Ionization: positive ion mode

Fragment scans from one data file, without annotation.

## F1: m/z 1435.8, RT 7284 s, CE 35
Abundant (20-100%): [975.3, 1046.0, 1158.9, 1180.3, 1367.7, 1419.1]
Less abundant (5-20%): [636.5, 1202.8, 1312.3, 1418.3]

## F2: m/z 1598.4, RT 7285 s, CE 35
Abundant (20-100%): [895.5, 1023.6, 1169.7, 1278.7, 1305.5, 1358.8, 1430.6, 1451.8, 1466.8]
Less abundant (5-20%): [691.9, 741.8, 1116.4, 1190.9, 1363.2, 1366.5]
Low abundance (0-5%): [1270.8]

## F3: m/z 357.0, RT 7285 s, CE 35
Abundant (20-100%): [268.9, 284.8, 286.0, 286.9, 295.9, 328.1, 333.6, 338.4, 339.2, 347.8, 356.6]
Less abundant (5-20%): [181.9, 195.0, 228.0, 230.4, 249.1, 300.9, 312.9, 314.1, 315.2, 316.2, 329.1, 330.1, 334.8, 336.6, 346.8, 354.1, 357.3]

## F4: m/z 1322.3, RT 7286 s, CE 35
Abundant (20-100%): [623.2, 639.9, 810.2, 983.6, 992.3, 1035.3, 1050.3, 1147.5, 1188.8, 1206.1, 1207.6, 1210.4, 1306.6]
Less abundant (5-20%): [929.3, 1078.5, 1123.0, 1189.8, 1195.7, 1208.6, 1304.2]
Low abundance (0-5%): [655.0]

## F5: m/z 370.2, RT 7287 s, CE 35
Abundant (20-100%): [242.0, 281.8, 296.1, 297.1, 300.2, 310.1, 326.1, 327.3, 328.1, 329.0, 329.9, 334.8, 342.3, 344.0, 346.9, 351.4, 352.1, 370.0]
Less abundant (5-20%): [192.9, 256.8, 263.3, 282.8, 314.1, 325.1, 343.1, 353.4, 355.3, 361.0]

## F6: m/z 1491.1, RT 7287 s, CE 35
Abundant (20-100%): [1051.6, 1188.5, 1204.6, 1358.1, 1409.8]
Less abundant (5-20%): [558.7, 1200.1, 1236.3, 1346.6]
Low abundance (0-5%): [627.6, 942.7, 1056.8, 1364.1, 1410.7]

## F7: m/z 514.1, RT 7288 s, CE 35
Abundant (20-100%): [206.0, 274.1, 304.0, 334.1, 371.3, 380.2, 453.2, 495.2, 496.3]
Less abundant (5-20%): [245.8, 248.0, 256.2, 259.9, 286.1, 290.0, 332.3, 370.6, 379.5, 386.8, 440.1, 450.5, 454.1, 458.1, 470.1, 497.3, 498.1, 503.8, 505.1]

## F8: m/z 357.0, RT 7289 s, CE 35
Abundant (20-100%): [284.8, 285.9, 286.9, 313.2, 338.3, 339.2, 347.8, 357.0]
Less abundant (5-20%): [266.9, 268.4, 269.0, 271.8, 280.9, 282.2, 283.1, 296.2, 296.9, 298.2, 311.4, 316.0, 318.6, 328.3, 329.1, 331.3, 334.0, 337.1, 341.2, 350.4]

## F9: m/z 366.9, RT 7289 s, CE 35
Abundant (20-100%): [293.0, 310.6, 323.1, 348.4, 349.2]
Less abundant (5-20%): [244.3, 251.5, 253.0, 276.7, 294.3, 296.7, 297.6, 303.2, 305.2, 309.4, 321.9, 323.9, 325.2, 330.9, 341.0, 342.9, 343.9, 349.9, 352.2, 358.2, 361.5, 363.9, 366.9]

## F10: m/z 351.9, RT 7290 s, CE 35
Abundant (20-100%): [185.1, 277.2, 282.2, 310.2, 327.7, 332.0, 333.3, 334.0]
Less abundant (5-20%): [133.0, 153.0, 184.4, 202.9, 265.2, 265.9, 280.2, 289.3, 292.1, 293.2, 294.2, 295.4, 305.6, 307.6, 308.3, 309.0, 323.1, 328.7, 342.7, 344.1]

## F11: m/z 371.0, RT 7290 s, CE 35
Abundant (20-100%): [227.0, 283.1, 310.2, 311.0, 315.4, 325.8, 327.2, 328.0, 329.0, 343.0, 346.9, 347.9, 352.2, 353.1, 355.0, 371.0]
Less abundant (5-20%): [186.0, 256.3, 281.6, 297.1, 298.6, 299.5, 300.6, 309.3, 314.8, 329.9, 333.3, 364.6]

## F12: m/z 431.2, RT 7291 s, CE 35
Abundant (20-100%): [208.9, 310.0, 311.1, 319.0, 320.9, 343.2, 360.6, 389.9, 412.5, 413.3]
Less abundant (5-20%): [210.8, 313.2, 339.4, 341.6, 355.4, 358.1, 358.7, 366.8, 371.3, 385.2, 387.2, 388.5, 405.2, 407.4, 414.4, 415.2, 419.1, 422.9]

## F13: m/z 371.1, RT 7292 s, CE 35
Abundant (20-100%): [315.1, 347.7, 352.8, 355.0]
Less abundant (5-20%): [227.2, 232.4, 248.8, 279.3, 282.7, 286.9, 295.0, 296.1, 297.0, 300.2, 301.2, 310.3, 311.3, 327.2, 328.1, 329.0, 329.7, 332.8, 343.2, 346.1, 357.0, 361.9, 365.7, 370.8]

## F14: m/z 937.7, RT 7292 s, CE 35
Abundant (20-100%): [919.6]
Less abundant (5-20%): [780.2, 917.6, 920.8, 922.0, 923.8]
Low abundance (0-5%): [790.1, 800.5, 864.3, 873.4, 923.1, 930.2]

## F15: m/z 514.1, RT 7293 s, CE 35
Abundant (20-100%): [205.9, 256.3, 274.1, 334.1, 371.1, 380.0, 440.1]
Less abundant (5-20%): [199.9, 248.0, 257.2, 258.2, 260.1, 277.9, 304.1, 322.1, 385.8, 437.5, 438.4, 453.3, 456.8, 469.7, 471.6, 490.8, 495.6, 496.8, 498.0, 499.3, 505.9]

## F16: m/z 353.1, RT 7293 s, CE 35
Abundant (20-100%): [282.2, 283.3, 308.8, 329.8, 335.3, 350.3, 352.9]
Less abundant (5-20%): [213.0, 275.1, 276.9, 291.3, 293.1, 295.1, 296.6, 297.2, 309.4, 310.1, 312.0, 317.1, 325.0, 326.6, 328.9, 334.5, 338.1, 341.8, 343.6, 347.0, 348.0]

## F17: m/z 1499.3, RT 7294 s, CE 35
Abundant (20-100%): [697.9, 1209.0, 1348.5, 1364.7, 1369.5, 1414.9, 1419.8, 1430.6, 1480.9]
Less abundant (5-20%): [1061.8, 1197.5, 1331.8, 1387.0, 1436.7]

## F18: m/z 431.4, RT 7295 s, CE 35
Abundant (20-100%): [209.0, 319.0, 320.9, 360.4, 361.1, 413.2]
Less abundant (5-20%): [211.0, 311.2, 322.1, 341.9, 343.1, 349.1, 357.4, 358.6, 359.6, 371.1, 375.1, 375.9, 387.1, 389.9, 403.3, 408.0, 414.2, 421.7, 426.3]
Low abundance (0-5%): [193.1, 343.9, 408.7]

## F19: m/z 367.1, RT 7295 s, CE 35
Abundant (20-100%): [279.6, 294.7, 297.8, 323.1, 325.6, 326.4, 340.4, 343.7, 348.4, 349.2, 357.8, 366.7]
Less abundant (5-20%): [239.0, 245.0, 253.5, 290.8, 293.1, 293.9, 298.8, 301.7, 302.7, 307.2, 310.3, 311.4, 324.0, 341.9, 351.6, 363.0]

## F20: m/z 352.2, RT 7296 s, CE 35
Abundant (20-100%): [282.2, 307.9, 328.9, 333.6, 334.2, 351.9]
Less abundant (5-20%): [205.9, 277.9, 280.1, 281.2, 289.9, 293.5, 294.3, 296.0, 308.9, 310.8, 312.3, 323.9, 325.4, 326.8, 329.9, 335.3, 338.3, 340.5, 341.7, 342.7, 343.9, 346.4]

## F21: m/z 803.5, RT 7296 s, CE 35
Abundant (20-100%): [639.7, 673.4, 725.4, 729.1, 738.3, 753.5, 783.3, 788.5, 791.2]
Less abundant (5-20%): [345.3, 347.1, 417.2, 490.1, 528.3, 584.0, 604.9, 611.6, 636.4, 690.1, 717.1, 719.1, 736.5, 739.5, 742.6, 749.8, 774.8, 784.9, 785.6]

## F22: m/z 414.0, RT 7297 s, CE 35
Abundant (20-100%): [262.1, 279.2, 301.2, 339.8, 350.0, 351.8, 353.3, 354.3, 357.9, 369.2, 369.9, 370.9, 373.1, 390.8, 393.5, 395.0, 396.1, 397.1, 398.8, 413.7]
Less abundant (5-20%): [302.2, 308.1, 336.2, 337.2, 355.3, 368.1, 375.7, 386.0]

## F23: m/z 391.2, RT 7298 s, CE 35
Abundant (20-100%): [148.9, 246.9, 257.2, 259.3, 273.9, 315.0, 317.0, 319.2, 327.9, 330.9, 333.2, 334.5, 335.1, 346.1, 347.1, 350.0, 350.7, 362.8, 367.8, 371.1, 372.5, 373.2, 380.1, 381.7, 382.4, 383.7, 388.7, 390.9]

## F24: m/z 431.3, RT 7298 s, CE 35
Abundant (20-100%): [319.0, 321.0, 343.0, 359.9, 360.9, 413.2]
Less abundant (5-20%): [209.0, 210.8, 311.2, 321.8, 341.4, 355.2, 357.1, 358.4, 359.0, 370.8, 387.1, 390.0, 407.6]
Low abundance (0-5%): [310.1, 328.2, 339.5, 363.8, 403.1, 414.1, 415.1, 421.7, 423.1]

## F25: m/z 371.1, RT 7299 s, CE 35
Abundant (20-100%): [227.0, 303.5, 315.2, 326.1, 327.1, 328.3, 347.7, 352.3, 353.1, 355.0, 371.0]
Less abundant (5-20%): [244.1, 250.7, 253.7, 259.1, 280.1, 295.1, 296.3, 298.2, 299.3, 310.4, 329.5, 332.8, 334.4, 344.7, 346.7, 361.8, 365.7]

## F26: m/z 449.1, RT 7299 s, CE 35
Abundant (20-100%): [393.2]
Less abundant (5-20%): [337.0, 431.1, 440.4, 448.8]
Low abundance (0-5%): [371.4, 372.3, 373.0, 388.2, 390.2, 420.5, 425.6, 430.3, 436.8, 439.6]

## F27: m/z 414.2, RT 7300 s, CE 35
Abundant (20-100%): [301.2, 350.2, 390.7, 396.2, 397.1]
Less abundant (5-20%): [188.8, 262.1, 269.9, 280.1, 286.2, 303.7, 308.1, 322.3, 326.3, 338.3, 339.8, 341.1, 342.2, 344.7, 354.2, 358.1, 369.2, 370.0, 371.0, 372.3, 373.1, 375.8, 405.1]

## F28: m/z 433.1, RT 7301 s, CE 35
Abundant (20-100%): [211.0, 321.0, 323.0, 414.7, 415.4]
Less abundant (5-20%): [208.8, 302.8, 316.4, 318.7, 324.1, 350.9, 353.2, 354.2, 358.9, 360.7, 363.5, 372.2, 377.1, 388.9, 389.9, 391.0, 403.1, 404.2, 405.9, 418.7, 424.0, 424.7, 430.1]

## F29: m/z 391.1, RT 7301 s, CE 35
Abundant (20-100%): [299.1, 300.2, 316.7, 317.4, 318.2, 326.8, 330.8, 331.8, 332.9, 335.0, 347.0, 347.9, 349.9, 353.0, 367.9, 372.8, 373.9, 385.5, 388.3]
Less abundant (5-20%): [263.0, 273.2, 303.4, 319.2, 349.3, 362.6, 364.0, 365.8, 391.1]

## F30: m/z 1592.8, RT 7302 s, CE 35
Abundant (20-100%): [878.2, 1034.9, 1070.6, 1180.4, 1204.3, 1214.8, 1574.1, 1575.4]
Less abundant (5-20%): [659.7, 878.9, 1187.8, 1220.5]
Low abundance (0-5%): [842.4]

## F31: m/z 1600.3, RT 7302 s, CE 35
Abundant (20-100%): [1002.0, 1059.1, 1333.0, 1595.9]
Less abundant (5-20%): [773.6, 895.4, 1074.4, 1106.7, 1239.9, 1436.5, 1525.8]
Low abundance (0-5%): [1045.7, 1105.8]

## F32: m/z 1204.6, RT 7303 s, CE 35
Abundant (20-100%): [859.6, 942.6, 990.9, 1053.3, 1076.3, 1078.0, 1089.2, 1130.3]
Less abundant (5-20%): [601.4, 819.7, 936.7, 1039.8, 1066.8, 1067.6, 1083.2, 1124.9, 1186.0]

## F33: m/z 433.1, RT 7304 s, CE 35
Abundant (20-100%): [321.0, 323.1, 377.1, 415.3]
Less abundant (5-20%): [208.9, 211.0, 293.5, 302.9, 310.5, 319.0, 326.9, 342.3, 343.1, 345.1, 361.7, 362.8, 363.8, 372.3, 375.5, 388.8, 389.8, 409.3, 414.3, 416.5, 423.7, 432.8]
Low abundance (0-5%): [340.5, 399.1]

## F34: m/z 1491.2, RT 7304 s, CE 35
Abundant (20-100%): [808.3, 1007.0, 1247.1, 1294.3, 1373.6, 1409.4, 1410.1, 1420.4]
Less abundant (5-20%): [780.2, 1145.2, 1203.9, 1220.8, 1242.6, 1305.0, 1410.9, 1472.9]
Low abundance (0-5%): [1056.6]

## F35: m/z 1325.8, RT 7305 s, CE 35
Abundant (20-100%): [632.1, 863.4, 995.5, 1053.0, 1070.8, 1083.4, 1112.2, 1140.5, 1308.9]
Less abundant (5-20%): [450.9, 505.2, 541.3, 662.6, 829.7, 842.5, 882.9, 891.6, 896.6, 1012.8, 1021.2, 1029.5, 1056.8, 1237.8, 1255.0]
Low abundance (0-5%): [483.5, 633.4]

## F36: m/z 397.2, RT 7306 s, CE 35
Abundant (20-100%): [118.9, 263.1, 271.1, 320.9, 333.4, 353.8, 354.8, 355.8, 379.1, 396.8]
Less abundant (5-20%): [232.2, 278.1, 279.1, 306.9, 310.2, 317.0, 328.1, 340.0, 341.0, 350.8, 356.4, 369.5, 373.4, 374.1, 375.7, 386.6, 392.0, 394.3]

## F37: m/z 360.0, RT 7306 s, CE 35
Abundant (20-100%): [174.9, 233.0, 234.0, 244.0, 276.3, 285.1, 287.1, 300.2, 302.3, 303.1, 304.0, 314.6, 316.2, 317.0, 318.0, 319.0, 331.9, 337.0, 341.2, 342.2, 357.6, 359.7]
Less abundant (5-20%): [268.1, 271.0, 285.9, 288.0, 294.0, 296.1]

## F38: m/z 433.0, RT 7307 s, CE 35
Abundant (20-100%): [208.9, 321.0, 323.0, 389.3, 415.0]
Less abundant (5-20%): [210.8, 213.1, 293.8, 302.2, 304.2, 311.0, 318.9, 327.0, 341.9, 343.5, 360.1, 361.3, 362.0, 363.8, 366.1, 367.5, 372.1, 388.1, 390.0, 399.9, 404.6, 406.5, 432.7]

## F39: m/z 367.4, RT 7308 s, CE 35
Abundant (20-100%): [293.1, 297.6, 323.1, 326.0, 343.8, 349.1]
Less abundant (5-20%): [213.1, 251.6, 255.0, 276.8, 279.8, 283.5, 291.2, 293.9, 294.9, 296.9, 306.9, 309.2, 311.1, 311.7, 315.4, 322.4, 324.0, 325.1, 338.8, 350.1, 362.8, 365.6]

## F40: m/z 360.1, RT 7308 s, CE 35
Abundant (20-100%): [215.8, 234.0, 240.1, 244.1, 286.0, 287.6, 289.5, 299.5, 301.1, 302.9, 304.1, 316.1, 318.4, 319.3, 331.6, 336.8, 340.2, 341.2, 342.1, 348.3, 356.5, 358.2, 360.1]
Less abundant (5-20%): [205.9, 231.9, 296.2, 333.8, 355.8]

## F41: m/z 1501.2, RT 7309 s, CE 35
Abundant (20-100%): [953.0, 1112.1, 1363.5, 1370.2, 1386.9, 1481.8, 1482.9]
Less abundant (5-20%): [500.7, 627.6, 797.5, 954.3, 1378.7, 1487.1]

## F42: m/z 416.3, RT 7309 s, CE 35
Abundant (20-100%): [118.9, 120.0, 295.1, 359.1, 360.3]
Less abundant (5-20%): [126.9, 132.9, 133.9, 246.8, 247.9, 277.0, 278.0, 279.1, 296.2, 392.7, 398.1]
Low abundance (0-5%): [144.8, 151.0, 259.0, 374.8]

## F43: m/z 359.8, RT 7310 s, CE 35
Abundant (20-100%): [174.9, 230.9, 288.9, 298.9, 302.6, 303.2, 304.3, 318.2, 336.0, 341.1]
Less abundant (5-20%): [216.0, 238.1, 244.2, 267.2, 269.2, 271.0, 275.1, 285.3, 286.9, 287.8, 301.0, 314.2, 315.1, 316.0, 331.0, 333.4, 342.3, 348.2]

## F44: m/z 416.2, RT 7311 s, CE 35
Abundant (20-100%): [118.9, 119.9, 295.1, 359.2, 360.1]
Less abundant (5-20%): [126.9, 133.0, 247.1, 277.1, 279.2, 296.1, 398.1]
Low abundance (0-5%): [133.9, 150.9, 247.9, 259.0, 278.2]

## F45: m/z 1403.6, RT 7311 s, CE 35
Abundant (20-100%): [526.3, 645.9, 654.2, 697.3, 999.3, 1000.1, 1016.9, 1045.2, 1053.1, 1119.4, 1143.7, 1204.9, 1245.2, 1246.9, 1248.1, 1276.0, 1314.4, 1323.9, 1333.4, 1337.6]
Less abundant (5-20%): [680.1, 933.6, 938.6, 994.5, 1202.2, 1242.8, 1309.7, 1385.1]

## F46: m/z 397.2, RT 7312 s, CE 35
Abundant (20-100%): [119.0, 310.2, 320.9, 341.1, 352.2, 353.1, 355.3, 374.0, 378.3, 379.3, 397.0]
Less abundant (5-20%): [184.9, 210.9, 263.2, 271.2, 277.2, 278.5, 285.0, 289.3, 305.3, 318.8, 322.6, 325.0, 333.0, 336.0, 340.0, 354.0, 385.8]

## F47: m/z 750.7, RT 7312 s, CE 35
Abundant (20-100%): [353.1, 354.2, 467.2, 468.3, 475.5, 485.3, 565.6, 622.2, 661.5, 665.7, 732.8, 733.7]
Less abundant (5-20%): [240.1, 258.0, 260.3, 308.2, 355.3, 371.3, 405.3, 422.1, 440.4, 450.3, 457.4, 486.3, 508.4, 656.7, 662.5, 738.3]

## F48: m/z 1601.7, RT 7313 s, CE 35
Abundant (20-100%): [673.4, 930.9, 1008.3, 1012.3, 1199.9, 1229.8, 1284.2, 1312.4, 1347.8, 1423.1, 1517.4]
Less abundant (5-20%): [1084.9]

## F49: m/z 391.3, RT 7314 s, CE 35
Abundant (20-100%): [149.0, 166.9, 244.5, 263.1, 268.1, 271.1, 301.2, 303.2, 315.1, 317.0, 319.0, 319.8, 323.6, 326.9, 330.8, 332.7, 333.5, 335.1, 346.1, 346.9, 348.1, 350.0, 351.4, 360.2, 367.8, 373.2, 381.0, 391.4]

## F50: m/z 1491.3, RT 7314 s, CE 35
Abundant (20-100%): [1024.4, 1140.1, 1184.0, 1239.7, 1287.6, 1308.8, 1373.6, 1413.7, 1426.6, 1473.2]
Less abundant (5-20%): [515.5, 708.9, 714.8, 741.6, 786.8, 971.6, 985.6, 1074.7, 1362.6, 1420.1]

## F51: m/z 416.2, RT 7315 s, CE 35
Abundant (20-100%): [118.9, 119.9, 295.0, 359.1, 360.2]
Less abundant (5-20%): [126.9, 133.0, 247.1, 277.1, 279.1, 296.2]
Low abundance (0-5%): [151.0, 259.0, 278.0, 345.8, 398.1]
